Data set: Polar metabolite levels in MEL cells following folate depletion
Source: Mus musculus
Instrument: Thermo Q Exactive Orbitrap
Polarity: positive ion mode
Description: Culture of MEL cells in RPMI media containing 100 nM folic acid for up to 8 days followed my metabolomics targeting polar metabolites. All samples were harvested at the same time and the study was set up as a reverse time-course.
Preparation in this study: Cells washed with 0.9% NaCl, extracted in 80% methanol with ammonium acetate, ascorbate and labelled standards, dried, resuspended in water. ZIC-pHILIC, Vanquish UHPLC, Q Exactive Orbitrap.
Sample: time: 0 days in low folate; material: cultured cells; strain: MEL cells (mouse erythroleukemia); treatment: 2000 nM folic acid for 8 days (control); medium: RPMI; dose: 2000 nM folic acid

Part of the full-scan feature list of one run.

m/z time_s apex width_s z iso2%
270.119 302 3.2e5 19 - -
206.066 302 6.7e4 45 - -
252.109 302 6.4e4 9 - -
169.133 302 5.6e4 10 - -
269.135 304 1.6e5 20 - -
186.149 305 1.3e5 272 - -
122.071 308 9.6e4 9 - -
145.097 310 8.0e4 32 - -
126.066 310 7.9e4 6 - -
155.118 310 7.4e4 54 - -
145.133 310 5.6e4 10 - -
139.098 311 4.6e5 20 - -
257.151 311 6.9e4 12 - -
126.128 311 6.6e4 15 - -
172.097 311 6.3e4 41 - -
205.086 311 6.1e4 29 - -
174.040 311 6.0e4 20 - -
155.056 312 1.2e5 35 - -
383.399 314 7.9e5 160 - -
125.107 314 7.1e4 46 - -
124.087 315 6.1e5 51 - -
127.123 315 1.1e5 22 - -
70.065 315 7.5e4 58 - -
182.104 317 1.4e5 19 - -
120.102 317 1.1e5 13 - -
187.120 318 2.0e5 15 - -
455.188 318 1.3e5 13 1 -
334.222 318 1.2e5 23 1 -
250.051 318 6.4e4 7 - -
164.044 318 5.7e4 13 - -
140.082 320 1.6e5 19 - -
73.076 320 1.5e5 13 - -
122.071 320 1.0e5 10 - -
101.071 320 7.8e4 6 - -
570.457 320 6.1e4 7 - -
238.180 320 6.0e4 20 - -
250.079 320 5.6e4 15 - -
228.098 321 5.2e5 23 1 -
211.200 321 8.1e4 48 - -
156.138 321 7.6e4 45 - -
